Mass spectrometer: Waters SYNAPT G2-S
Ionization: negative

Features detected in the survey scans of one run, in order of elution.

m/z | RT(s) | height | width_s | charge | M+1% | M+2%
118.966 | 289 | 1.9e2 | 17 | - | - | -
104.954 | 289 | 1.4e2 | 18 | - | - | -
284.267 | 289 | 1.3e2 | 5 | - | - | -
180.913 | 289 | 1.3e2 | 11 | - | - | -
184.876 | 290 | 2.7e2 | 13 | - | - | -
248.901 | 290 | 1.9e2 | 6 | - | - | -
134.047 | 290 | 1.4e2 | 18 | - | - | -
311.170 | 291 | 2.5e2 | 11 | - | - | -
356.829 | 291 | 2.0e2 | 19 | - | - | -
166.911 | 291 | 1.8e2 | 8 | - | - | -
359.870 | 292 | 2.7e2 | 9 | - | - | -
446.156 | 292 | 2.3e2 | 6 | - | - | -
102.949 | 292 | 2.0e2 | 24 | - | - | -
247.892 | 292 | 1.7e2 | 17 | - | - | -
262.857 | 292 | 1.2e2 | 12 | - | - | -
246.886 | 293 | 1.3e2 | 10 | - | - | -
372.901 | 294 | 2.7e2 | 28 | - | - | -
176.961 | 294 | 2.1e2 | 7 | - | - | -
369.859 | 294 | 1.8e2 | 12 | - | - | -
102.971 | 295 | 2.8e2 | 85 | - | - | -
631.183 | 296 | 2.2e2 | 8 | - | - | -
279.856 | 297 | 1.9e2 | 18 | - | - | -
218.983 | 300 | 2.6e2 | 24 | - | - | -
413.220 | 300 | 1.9e2 | 13 | - | - | -
335.890 | 301 | 1.9e2 | 20 | - | - | -
233.929 | 302 | 1.6e2 | 4 | - | - | -
420.838 | 303 | 2.7e2 | 10 | - | - | -
136.983 | 303 | 1.7e2 | 18 | - | - | -
156.895 | 305 | 2.1e2 | 9 | - | - | -
158.979 | 305 | 1.9e2 | 20 | - | - | -
268.867 | 306 | 2.8e2 | 11 | - | - | -
240.911 | 307 | 2.1e2 | 17 | - | - | -
143.934 | 307 | 1.9e2 | 6 | - | - | -
371.901 | 307 | 1.2e2 | 8 | - | - | -
339.869 | 308 | 1.4e2 | 8 | - | - | -
178.949 | 310 | 2.6e2 | 30 | - | - | -
134.047 | 310 | 2.2e2 | 22 | - | - | -
180.912 | 310 | 1.5e2 | 10 | - | - | -
237.907 | 311 | 1.7e2 | 17 | - | - | -
151.013 | 312 | 1.8e2 | 53 | - | - | -
210.949 | 313 | 2.7e2 | 6 | - | - | -
117.936 | 313 | 2.2e2 | 59 | - | - | -
166.910 | 314 | 1.6e2 | 37 | - | - | -
166.924 | 314 | 1.4e2 | 9 | - | - | -
231.931 | 314 | 1.3e2 | 13 | - | - | -
356.828 | 315 | 1.6e2 | 14 | - | - | -
118.966 | 316 | 1.7e2 | 16 | - | - | -
246.887 | 316 | 1.4e2 | 7 | - | - | -
236.929 | 317 | 1.9e2 | 14 | - | - | -
271.874 | 317 | 1.6e2 | 21 | - | - | -
265.828 | 317 | 1.4e2 | 13 | - | - | -
232.917 | 317 | 1.2e2 | 9 | - | - | -
322.886 | 318 | 1.2e2 | 9 | - | - | -
143.935 | 319 | 2.0e2 | 34 | - | - | -
162.894 | 320 | 1.8e2 | 32 | - | - | -
320.882 | 323 | 1.7e2 | 8 | - | - | -
176.960 | 323 | 1.4e2 | 11 | - | - | -
114.934 | 323 | 1.0e2 | 10 | - | - | -
134.989 | 324 | 2.3e2 | 10 | - | - | -
160.892 | 324 | 1.8e2 | 4 | - | - | -
311.169 | 325 | 1.4e2 | 20 | - | - | -
323.855 | 326 | 2.0e2 | 19 | - | - | -
375.878 | 326 | 1.7e2 | 16 | - | - | -
178.949 | 327 | 2.8e2 | 47 | - | - | -
102.949 | 328 | 2.0e2 | 37 | - | - | -
256.956 | 328 | 1.4e2 | 12 | - | - | -
413.221 | 328 | 1.2e2 | 14 | - | - | -
171.102 | 329 | 2.1e2 | 21 | - | - | -
237.908 | 329 | 1.2e2 | 10 | - | - | -
352.852 | 331 | 2.9e2 | 10 | - | - | -
166.925 | 331 | 2.5e2 | 12 | - | - | -
320.887 | 331 | 1.2e2 | 9 | - | - | -
162.893 | 332 | 1.5e2 | 9 | - | - | -
178.049 | 332 | 1.4e2 | 11 | - | - | -
240.909 | 334 | 2.8e2 | 22 | - | - | -
311.167 | 335 | 2.3e2 | 12 | - | - | -
243.878 | 336 | 2.6e2 | 22 | - | - | -
446.157 | 336 | 1.6e2 | 12 | - | - | -
261.847 | 336 | 1.6e2 | 5 | - | - | -
271.227 | 337 | 2.2e2 | 7 | - | - | -
209.081 | 337 | 1.9e2 | 5 | - | - | -
420.839 | 337 | 1.7e2 | 10 | - | - | -
323.858 | 337 | 1.5e2 | 10 | - | - | -
237.906 | 338 | 1.5e2 | 5 | - | - | -
158.978 | 338 | 1.3e2 | 17 | - | - | -
246.885 | 338 | 1.1e2 | 10 | - | - | -
236.929 | 339 | 2.0e2 | 14 | - | - | -
427.856 | 339 | 1.5e2 | 16 | - | - | -
229.873 | 340 | 2.6e2 | 12 | - | - | -
305.918 | 340 | 1.8e2 | 8 | - | - | -
369.861 | 340 | 1.8e2 | 12 | - | - | -
397.858 | 340 | 1.1e2 | 7 | - | - | -
352.851 | 341 | 2.5e2 | 6 | - | - | -
240.902 | 341 | 1.9e2 | 12 | - | - | -
118.966 | 342 | 2.3e2 | 17 | - | - | -
325.185 | 343 | 2.3e2 | 9 | - | - | -
233.930 | 343 | 1.5e2 | 14 | - | - | -
411.976 | 346 | 1.8e2 | 9 | - | - | -
297.899 | 347 | 1.6e2 | 9 | - | - | -
171.947 | 347 | 1.2e2 | 8 | - | - | -
100.933 | 347 | 1.2e2 | 9 | - | - | -
297.243 | 347 | 1.1e2 | 13 | - | - | -
352.853 | 349 | 2.2e2 | 21 | - | - | -
325.182 | 350 | 1.6e2 | 4 | - | - | -
158.979 | 351 | 1.6e2 | 11 | - | - | -
134.894 | 351 | 1.1e2 | 10 | - | - | -
401.034 | 352 | 2.4e2 | 16 | - | - | -
186.113 | 352 | 1.6e2 | 7 | - | - | -
166.911 | 353 | 1.3e2 | 10 | - | - | -
243.880 | 354 | 2.5e2 | 14 | - | - | -
320.885 | 355 | 2.0e2 | 22 | - | - | -
440.885 | 355 | 1.7e2 | 21 | - | - | -
117.929 | 356 | 2.8e2 | 14 | - | - | -
241.901 | 358 | 1.2e2 | 11 | - | - | -
146.932 | 359 | 1.7e2 | 15 | - | - | -
192.928 | 359 | 1.4e2 | 5 | - | - | -
273.061 | 360 | 2.2e2 | 16 | - | - | -
385.186 | 360 | 2.0e2 | 11 | - | - | -
129.976 | 361 | 2.8e2 | 9 | - | - | -
411.975 | 361 | 2.3e2 | 10 | - | - | -
171.103 | 361 | 1.6e2 | 7 | - | - | -
316.947 | 362 | 2.7e2 | 9 | - | - | -
150.916 | 363 | 2.5e2 | 28 | - | - | -
151.012 | 363 | 1.6e2 | 18 | - | - | -
295.009 | 364 | 2.5e2 | 16 | - | - | -
407.982 | 364 | 1.9e2 | 12 | - | - | -
450.872 | 388 | 2.1e2 | 13 | - | - | -
438.245 | 389 | 2.8e2 | 12 | - | - | -
438.991 | 390 | 2.3e2 | 6 | - | - | -
289.885 | 395 | 2.4e2 | 6 | - | - | -
450.526 | 409 | 2.4e2 | 11 | 3 | 72 | -
297.117 | 410 | 2.6e2 | 11 | - | - | -
450.506 | 411 | 2.3e2 | 5 | - | - | -
206.972 | 413 | 2.1e2 | 35 | - | - | -
311.167 | 415 | 2.0e2 | 13 | - | - | -
190.929 | 417 | 2.5e2 | 19 | - | - | -
450.469 | 421 | 2.9e2 | 11 | - | - | -
199.133 | 422 | 2.3e2 | 7 | - | - | -
909.817 | 423 | 1.5e2 | 7 | - | - | -
195.914 | 424 | 1.7e2 | 9 | - | - | -
429.030 | 425 | 1.5e2 | 9 | - | - | -
102.971 | 427 | 2.2e2 | 11 | - | - | -
268.868 | 429 | 2.6e2 | 39 | - | - | -
385.190 | 436 | 1.5e2 | 7 | - | - | -
101.941 | 437 | 2.6e2 | 30 | - | - | -
160.935 | 439 | 1.8e2 | 24 | - | - | -
309.171 | 441 | 2.6e2 | 16 | - | - | -
218.985 | 443 | 1.8e2 | 13 | - | - | -
401.034 | 443 | 1.6e2 | 7 | - | - | -
429.030 | 446 | 2.8e2 | 23 | - | - | -
328.903 | 446 | 1.9e2 | 35 | - | - | -
316.947 | 447 | 2.0e2 | 21 | - | - | -
178.948 | 447 | 2.0e2 | 17 | - | - | -
322.887 | 447 | 1.7e2 | 13 | - | - | -
522.051 | 448 | 2.5e2 | 6 | - | - | -
279.163 | 448 | 2.1e2 | 10 | - | - | -
186.113 | 448 | 1.5e2 | 12 | - | - | -
187.942 | 449 | 2.5e2 | 9 | - | - | -
209.080 | 449 | 1.8e2 | 11 | - | - | -
157.012 | 449 | 1.8e2 | 10 | - | - | -
231.931 | 450 | 1.4e2 | 7 | - | - | -
594.237 | 454 | 2.4e2 | 18 | - | - | -
171.947 | 456 | 2.4e2 | 30 | - | - | -
190.928 | 456 | 2.3e2 | 62 | - | - | -
284.266 | 456 | 1.6e2 | 5 | - | - | -
114.934 | 458 | 2.1e2 | 32 | - | - | -
134.047 | 458 | 1.8e2 | 23 | - | - | -
209.084 | 460 | 2.9e2 | 11 | - | - | -
310.931 | 461 | 2.1e2 | 33 | - | - | -
313.201 | 464 | 1.7e2 | 11 | - | - | -
160.936 | 465 | 2.6e2 | 6 | - | - | -
224.067 | 465 | 2.5e2 | 32 | - | - | -
269.212 | 465 | 1.7e2 | 9 | - | - | -
266.151 | 466 | 2.7e2 | 55 | - | - | -
177.903 | 466 | 2.6e2 | 17 | - | - | -
522.054 | 467 | 1.2e2 | 8 | - | - | -
449.138 | 468 | 2.1e2 | 12 | - | - | -
316.947 | 469 | 2.8e2 | 55 | - | - | -
473.089 | 469 | 1.8e2 | 9 | - | - | -
499.171 | 469 | 1.6e2 | 5 | - | - | -
479.137 | 469 | 1.2e2 | 12 | - | - | -
279.162 | 470 | 1.9e2 | 6 | - | - | -
231.930 | 471 | 1.9e2 | 9 | - | - | -
157.012 | 472 | 2.5e2 | 13 | - | - | -
256.237 | 472 | 1.4e2 | 8 | - | - | -
224.068 | 474 | 2.4e2 | 22 | - | - | -
128.929 | 474 | 2.2e2 | 31 | - | - | -
341.003 | 475 | 2.4e2 | 8 | - | - | -
240.909 | 475 | 1.5e2 | 8 | - | - | -
196.985 | 476 | 2.2e2 | 13 | - | - | -
146.924 | 477 | 2.3e2 | 27 | - | - | -
325.147 | 477 | 1.7e2 | 25 | - | - | -
200.881 | 478 | 2.1e2 | 12 | - | - | -
102.949 | 478 | 2.0e2 | 19 | - | - | -
378.916 | 478 | 1.3e2 | 14 | - | - | -
337.203 | 479 | 1.9e2 | 18 | - | - | -
238.933 | 480 | 1.6e2 | 7 | - | - | -
353.197 | 481 | 2.7e2 | 15 | - | - | -
160.936 | 481 | 2.5e2 | 50 | - | - | -
209.080 | 481 | 2.4e2 | 25 | - | - | -
